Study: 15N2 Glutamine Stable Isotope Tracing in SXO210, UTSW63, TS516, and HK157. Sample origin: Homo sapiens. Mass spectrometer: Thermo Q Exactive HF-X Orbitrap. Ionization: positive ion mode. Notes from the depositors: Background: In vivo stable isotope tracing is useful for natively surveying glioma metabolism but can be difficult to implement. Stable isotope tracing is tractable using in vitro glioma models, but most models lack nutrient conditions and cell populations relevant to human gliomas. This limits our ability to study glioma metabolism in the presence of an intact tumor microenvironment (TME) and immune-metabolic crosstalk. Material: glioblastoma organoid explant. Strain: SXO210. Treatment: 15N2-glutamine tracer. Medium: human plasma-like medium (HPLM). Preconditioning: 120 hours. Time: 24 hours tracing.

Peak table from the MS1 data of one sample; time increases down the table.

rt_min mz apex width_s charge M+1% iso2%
6.78 194.153 3.4e4 7 - - -
6.80 184.144 2.1e5 9 - - -
6.80 313.113 5.1e4 40 - - -
6.80 283.069 4.8e4 6 - - -
6.80 277.061 4.1e4 8 - - -
6.80 272.160 4.0e4 20 - - -
6.80 80.954 3.8e4 56 - - -
6.80 276.879 3.4e4 9 - - -
6.80 155.117 3.4e4 12 - - -
6.82 170.128 3.0e5 8 - - -
6.82 257.185 4.8e4 12 - - -
6.82 372.104 3.9e4 17 - - -
6.84 131.118 8.8e4 9 - - -
6.84 160.108 8.4e4 8 - - -
6.84 356.855 5.4e4 29 - - -
6.84 231.022 4.6e4 12 - - -
6.84 109.101 4.5e4 8 - - -
6.84 141.065 4.0e4 17 - - -
6.86 178.107 3.2e5 7 - - -
6.86 74.109 1.2e5 14 - - -
6.86 99.091 6.0e4 10 - - -
6.88 262.981 3.9e5 49 - - -
6.88 94.929 2.0e5 70 - - -
6.88 100.075 1.6e5 17 - - -
6.88 241.049 1.6e5 29 - - -
6.88 198.112 1.4e5 8 - - -
6.88 187.143 8.8e4 6 - - -
6.88 143.081 8.0e4 21 - - -
6.88 103.123 7.2e4 8 - - -
6.88 216.170 6.9e4 8 - - -
6.88 302.915 6.6e4 12 - - -
6.88 282.838 5.5e4 13 - - -
6.88 94.065 5.4e4 19 - - -
6.88 252.170 5.0e4 10 - - -
6.88 383.216 4.9e4 17 - - -
6.88 185.092 4.6e4 16 - - -
6.88 84.911 3.2e4 10 - - -
6.90 222.004 4.3e5 51 - - -
6.90 328.159 1.7e5 14 - - -
6.90 200.022 1.6e5 14 - - -
6.90 102.034 1.4e5 9 - - -
6.90 200.893 1.0e5 61 - - -
6.90 318.947 9.1e4 12 - - -
6.90 75.093 9.1e4 7 - - -
6.90 223.058 6.6e4 17 - - -
6.90 196.003 6.0e4 10 - - -
6.90 141.005 5.7e4 12 - - -
6.90 115.086 5.7e4 6 - - -
6.90 115.123 5.3e4 7 - - -
6.90 322.832 4.9e4 10 - - -
6.90 124.024 4.8e4 13 - - -
6.90 182.025 4.8e4 23 - - -
6.90 127.086 4.6e4 23 - - -
6.90 266.922 4.3e4 15 - - -
6.90 338.966 3.9e4 16 - - -
6.92 154.005 3.7e5 31 - - -
6.92 89.071 1.1e5 42 - - -
6.92 302.973 1.0e5 10 - - -
6.92 360.957 1.0e5 12 - - -
6.92 181.033 1.0e5 20 - - -
6.92 344.983 5.8e4 23 - - -
6.92 166.054 5.8e4 10 - - -
6.92 136.112 5.4e4 19 - - -
6.92 201.123 5.2e4 19 - - -
6.92 286.941 5.2e4 33 - - -
6.92 157.169 4.9e4 31 - - -
6.92 196.952 4.7e4 9 - - -
6.92 122.547 4.0e4 50 - - -
6.94 78.956 5.0e5 55 - - -
6.94 278.954 2.5e5 48 - - -
6.94 163.968 1.5e5 10 - - -
6.94 184.919 1.5e5 61 - - -
6.94 185.021 1.3e5 47 - - -
6.94 195.031 1.1e5 56 - - -
6.94 166.051 9.9e4 48 - - -
6.94 290.883 9.3e4 10 - - -
6.94 168.945 8.8e4 47 - - -
6.94 244.931 8.5e4 8 - - -
6.94 117.066 6.5e4 5 - - -
6.94 384.917 5.8e4 10 - - -
6.94 208.117 4.0e4 20 - - -
6.94 77.803 3.7e4 44 - - -
6.94 379.992 3.6e4 6 - - -
6.96 260.905 8.4e4 58 - - -
6.96 103.039 6.8e4 8 - - -
6.96 274.909 5.8e4 19 - - -
6.96 111.039 5.5e4 16 - - -
6.96 389.229 5.2e4 12 - - -
6.96 181.074 5.1e4 51 - - -
6.96 358.882 4.3e4 12 - - -
6.96 348.868 4.0e4 17 - - -
6.96 189.179 3.9e4 37 - - -
6.98 130.108 1.7e5 43 - - -
6.98 247.003 7.2e4 16 - - -
6.98 179.994 4.2e4 22 - - -
6.98 334.921 4.0e4 47 - - -
6.98 77.848 3.7e4 35 - - -
6.98 102.066 3.5e4 13 - - -
7.00 126.102 3.9e5 74 - - -
7.00 162.116 2.4e5 9 - - -
7.00 101.071 2.0e5 60 - - -
7.00 162.074 1.4e5 9 - - -
7.00 160.133 1.3e5 8 - - -
7.00 71.060 1.0e5 5 - - -
7.00 118.089 7.4e4 7 - - -
7.00 139.988 6.6e4 14 - - -
7.00 120.065 6.3e4 17 - - -
7.00 181.073 4.9e4 56 - - -
7.00 246.996 4.7e4 39 - - -
7.00 178.035 4.5e4 17 - - -
7.00 420.317 4.5e4 12 - - -
7.00 377.228 4.1e4 38 - - -
7.02 97.076 5.0e5 31 - - -
7.02 182.081 2.0e5 10 - - -
7.02 136.075 6.6e4 9 - - -
7.02 147.117 6.2e4 8 - - -
7.02 144.102 5.1e4 17 - - -
7.02 142.097 3.6e4 8 - - -
7.02 318.889 3.5e4 7 - - -
7.02 281.050 3.5e4 34 - - -
7.04 160.901 7.0e5 14 - - -
7.04 121.039 3.0e5 7 - - -
7.04 225.202 1.6e5 20 - - -
7.04 93.045 1.3e5 9 - - -
7.04 139.053 1.1e5 6 - - -
7.04 104.114 6.2e4 8 - - -
7.04 165.054 3.8e4 8 - - -
7.04 299.061 3.6e4 8 - - -
7.04 151.096 3.5e4 16 - - -
7.04 189.123 3.4e4 7 - - -
7.06 148.114 1.5e5 10 - - -
7.06 296.102 5.1e4 12 - - -
7.06 238.128 4.1e4 16 - - -
7.06 124.039 3.8e4 6 - - -
7.08 118.083 5.8e4 20 - - -
7.08 118.064 4.2e4 35 - - -
7.08 88.087 3.8e4 14 - - -
7.09 388.253 5.2e4 7 - - -
7.09 391.283 3.3e4 7 - - -
7.09 126.055 3.2e4 6 - - -
7.11 215.175 1.1e5 10 - - -
7.11 166.097 9.3e4 9 - - -
7.11 276.143 7.2e4 5 - - -
7.11 105.104 6.8e4 17 - - -
7.11 126.091 3.5e4 8 - - -
7.13 149.128 4.7e5 8 - - -
7.13 195.122 8.2e4 30 - - -
7.13 104.112 6.5e4 10 - - -
7.13 314.146 3.6e4 13 - - -
7.15 118.088 1.2e5 8 - - -
7.15 235.912 1.0e5 39 - - -
7.15 118.110 5.4e4 37 - - -
7.17 109.076 1.4e5 51 - - -
7.17 233.914 1.4e5 22 - - -
7.17 148.096 1.0e5 23 - - -
7.17 284.133 9.9e4 8 - - -
7.17 207.123 9.5e4 6 - - -
7.17 377.227 5.0e4 36 - - -
7.17 132.065 4.5e4 23 - - -
7.17 144.065 4.5e4 16 - - -
7.17 386.153 4.4e4 40 - - -
7.17 220.048 3.8e4 8 - - -
7.19 127.050 2.1e5 7 - - -
7.19 354.284 9.9e4 12 - - -
7.19 89.079 8.8e4 19 - - -
7.19 146.117 8.3e4 22 - - -
7.19 72.044 7.7e4 7 - - -
7.19 224.112 7.0e4 17 - - -
7.19 212.088 5.6e4 9 - - -
7.19 229.190 4.1e4 10 - - -
7.19 119.083 3.6e4 14 - - -
7.21 333.168 2.0e5 13 - - -
7.21 289.088 1.3e5 8 - - -
7.21 125.107 8.7e4 24 - - -
7.21 212.037 5.7e4 30 - - -
7.21 159.076 5.5e4 41 - - -
7.21 225.029 4.7e4 22 - - -
7.21 300.471 4.2e4 15 - - -
7.21 371.118 3.5e4 17 - - -
7.23 86.060 1.8e5 16 - - -
7.23 284.134 1.0e5 7 - - -
7.23 141.065 5.1e4 27 - - -
7.23 101.060 4.7e4 45 - - -
7.23 77.860 3.7e4 10 - - -
7.25 338.883 1.5e5 31 - - -
7.25 118.083 7.1e4 20 - - -
7.25 145.985 6.8e4 27 - - -
7.25 344.891 6.1e4 17 - - -
7.25 590.424 4.7e4 35 - - -
7.25 177.160 3.3e4 6 - - -
7.27 105.074 1.2e5 13 - - -
7.27 246.206 9.4e4 53 - - -
7.27 229.118 4.4e4 9 - - -
7.27 438.377 4.3e4 8 - - -
7.29 146.980 6.3e5 53 - - -
7.29 130.086 9.1e4 60 - - -
7.29 278.902 5.8e4 6 - - -
7.29 182.190 5.7e4 6 - - -
7.29 223.081 3.4e4 13 - - -
7.31 151.115 1.6e5 51 - - -
7.31 96.044 7.3e4 30 - - -
7.31 97.065 3.8e4 9 - - -
7.33 212.088 4.9e4 15 - - -
7.33 206.102 4.7e4 24 - - -
7.33 150.116 3.8e4 9 - - -
7.33 73.028 3.8e4 23 - - -
7.33 176.875 3.4e4 12 - - -
7.33 340.880 3.4e4 23 - - -
7.33 190.107 3.3e4 7 - - -
7.33 168.946 3.2e4 12 - - -
7.35 176.091 9.2e4 19 - - -
7.35 139.086 6.1e4 21 - - -
7.35 151.096 5.2e4 20 - - -
7.35 442.856 5.1e4 7 - - -
7.35 113.090 5.1e4 19 - - -
7.35 98.060 4.8e4 13 - - -
7.37 304.898 1.2e5 31 - - -
7.37 294.876 4.0e4 20 - - -
7.37 297.158 4.0e4 17 - - -
7.37 222.133 3.2e4 9 - - -
7.38 134.081 3.6e5 6 - - -
7.38 447.690 5.0e4 15 - - -
7.38 103.956 4.2e4 43 - - -
7.38 283.174 3.5e4 6 - - -
7.40 166.053 2.3e5 8 - - -
7.40 113.034 1.5e5 9 - - -
7.40 322.909 1.4e5 31 - - -
7.40 430.087 1.3e5 16 - - -
7.40 320.872 1.1e5 29 - - -
7.40 212.102 7.8e4 13 - - -
7.40 243.108 7.2e4 13 - - -
7.40 165.113 7.0e4 7 - - -
7.40 172.133 6.4e4 31 - - -
7.40 127.086 3.8e4 13 - - -
7.42 212.098 1.6e5 13 - - -
7.42 247.139 1.1e5 13 - - -
7.42 200.058 7.8e4 19 - - -
7.42 175.107 5.4e4 22 - - -
7.42 195.105 3.3e4 10 - - -
7.44 252.143 4.0e5 12 1 13 -
7.44 261.143 7.8e4 12 - - -
7.44 154.044 5.5e4 17 - - -
7.46 122.085 1.6e5 17 - - -
7.46 212.089 9.6e4 5 - - -
7.46 195.122 6.9e4 32 - - -
7.46 221.149 5.0e4 19 - - -
7.46 168.113 4.7e4 13 - - -
7.46 313.112 4.6e4 32 - - -
7.46 76.076 3.4e4 14 - - -
7.46 236.112 3.3e4 6 - - -
7.48 122.107 2.1e5 16 - - -
7.48 310.200 6.4e4 37 - - -
7.48 245.113 5.5e4 12 - - -
7.48 109.101 4.9e4 35 - - -
7.48 376.895 3.2e4 9 - - -
7.50 125.071 4.5e5 47 - - -
7.50 212.101 1.1e5 20 - - -
7.50 190.107 5.0e4 5 - - -
7.50 442.856 4.8e4 10 - - -
7.50 226.143 4.1e4 12 - - -
7.52 124.087 7.1e5 39 - - -
7.52 201.086 6.0e4 8 - - -
7.52 254.123 4.8e4 15 - - -
7.52 208.117 4.3e4 17 - - -
7.52 235.080 4.1e4 16 - - -
7.52 110.060 3.9e4 20 - - -
7.52 128.082 3.5e4 21 - - -
7.54 318.153 1.5e5 8 - - -
7.54 502.371 9.4e4 22 - - -
7.54 138.066 5.3e4 34 - - -
7.54 121.065 5.0e4 9 - - -
7.54 174.087 4.9e4 12 - - -
7.56 166.107 2.4e5 36 - - -
7.56 168.076 1.3e5 13 - - -
7.56 146.081 7.9e4 24 - - -
7.56 261.107 7.2e4 10 - - -
7.56 119.126 5.7e4 9 - - -
7.56 444.893 4.6e4 13 - - -
7.56 205.118 3.3e4 8 - - -
7.58 161.092 4.0e5 10 - - -
7.58 458.346 1.1e5 44 - - -
7.58 231.022 8.6e4 17 - - -
7.58 321.912 4.9e4 29 - - -
7.60 429.086 4.3e5 282 - - -
7.60 166.097 1.8e5 45 - - -
7.60 74.097 1.2e5 6 - - -
7.60 398.849 9.9e4 7 - - -
7.60 236.148 8.4e4 15 - - -
7.60 400.885 8.3e4 13 - - -
7.60 370.294 7.9e4 45 - - -
7.60 228.231 5.6e4 72 - - -
7.60 81.070 5.1e4 28 - - -
7.60 212.153 4.1e4 15 - - -
7.60 416.859 4.1e4 9 - - -
7.60 83.046 3.4e4 25 - - -
7.62 431.084 1.1e5 11 - - -
7.62 382.043 1.0e5 34 - - -
7.62 202.179 9.2e4 5 - - -
7.62 87.055 9.2e4 20 - - -
7.62 380.867 7.8e4 7 - - -
7.62 404.174 7.4e4 13 - - -
7.62 75.100 5.6e4 16 - - -
7.62 452.320 5.4e4 9 - - -
7.62 231.143 4.4e4 8 - - -
7.64 114.066 5.2e5 9 - - -
7.64 152.047 1.3e5 38 - - -
7.64 372.099 1.2e5 10 - - -
7.64 225.042 9.0e4 9 - - -
7.64 524.214 5.2e4 7 - - -
7.65 132.081 4.8e5 7 - - -
7.65 132.080 4.7e5 9 - - -
7.65 225.204 3.0e5 14 - - -
7.65 132.085 3.0e5 9 - - -
7.65 132.083 2.7e5 7 - - -
7.65 132.069 2.6e5 7 - - -
7.65 346.330 2.0e5 6 - - -
7.65 262.200 1.9e5 18 - - -
7.65 100.112 1.6e5 35 - - -
7.65 210.997 1.5e5 8 - - -
7.65 388.225 1.2e5 54 - - -
7.65 388.127 9.2e4 10 - - -
7.65 290.268 8.8e4 36 - - -
7.65 194.153 7.7e4 15 - - -
7.65 231.133 7.4e4 6 - - -
7.65 112.075 7.3e4 9 - - -
7.65 118.064 6.3e4 42 - - -
7.65 177.087 5.3e4 13 - - -
7.65 115.094 4.7e4 14 - - -
7.67 185.055 2.3e5 6 - - -
7.67 280.091 1.7e5 8 - - -
7.67 102.034 1.1e5 15 - - -
7.67 300.468 9.1e4 28 - - -
7.67 373.097 8.9e4 99 - - -
7.67 172.116 8.1e4 8 - - -
7.67 405.198 7.3e4 8 - - -
7.67 77.803 4.7e4 16 - - -
7.69 132.105 5.9e5 7 - - -
7.69 187.126 2.2e5 38 - - -
7.69 132.084 1.5e5 10 - - -
7.69 96.064 1.1e5 17 - - -
7.69 207.017 7.2e4 11 - - -
7.69 170.096 7.1e4 44 - - -
7.69 193.001 7.1e4 29 - - -
7.71 112.895 5.9e5 6 - - -
7.71 194.101 5.6e5 5 - - -
7.71 96.922 5.5e5 7 - - -
7.71 129.065 3.9e5 7 - - -
7.71 184.063 3.5e5 6 - - -
7.71 209.041 2.4e5 6 - - -
7.71 447.114 2.3e5 227 1 31 -
7.71 136.061 2.2e5 21 - - -
7.71 82.945 2.2e5 7 - - -
7.71 98.919 2.1e5 8 - - -
7.71 228.195 2.1e5 44 - - -
7.71 336.086 2.1e5 5 - - -
7.71 131.081 1.7e5 10 - - -
7.71 114.892 1.6e5 5 - - -
7.71 279.092 1.5e5 7 - - -
7.71 469.275 1.5e5 5 - - -
7.71 130.159 1.0e5 13 - - -
7.71 317.173 9.7e4 9 - - -
7.71 159.112 7.3e4 13 - - -
7.71 178.035 5.4e4 16 - - -
7.73 102.055 5.7e5 7 - - -
7.73 362.082 3.8e5 3 - - -
7.73 74.060 3.7e5 9 - - -
7.73 157.097 2.3e5 17 - - -
7.73 104.016 1.6e5 7 - - -
7.73 297.081 1.3e5 10 - - -
7.73 322.076 1.3e5 9 - - -
7.73 213.094 1.2e5 11 - - -
7.73 159.076 1.2e5 10 - - -
7.73 208.169 1.1e5 10 - - -
7.73 200.007 1.1e5 11 - - -
7.73 255.100 9.2e4 10 - - -
7.73 244.190 9.1e4 46 - - -
7.75 306.046 6.1e4 14 - - -
7.77 198.010 3.2e5 14 - - -
7.77 181.037 1.6e5 10 - - -
7.77 128.070 1.4e5 10 - - -
7.77 735.991 9.9e4 18 - - -
7.77 716.022 9.8e4 7 - - -
7.77 603.064 6.4e4 10 - - -
7.77 141.066 5.8e4 13 - - -
7.79 446.052 3.2e5 7 - - -
7.79 499.054 2.1e5 7 - - -
7.79 391.051 2.0e5 9 - - -
7.79 150.093 1.5e5 9 - - -
7.79 501.052 1.4e5 8 - - -
7.79 74.097 1.4e5 10 - - -
7.79 821.067 1.3e5 7 - - -
7.79 555.053 1.2e5 9 - - -
7.79 71.037 1.1e5 8 - - -
7.79 188.091 8.3e4 38 - - -
7.79 209.986 6.8e4 10 - - -
7.81 340.046 7.2e5 9 - - -
7.81 707.072 6.1e5 8 - - -
7.81 177.043 5.7e5 8 - - -
7.81 179.040 5.2e5 9 - - -
7.81 552.058 3.0e5 7 - - -
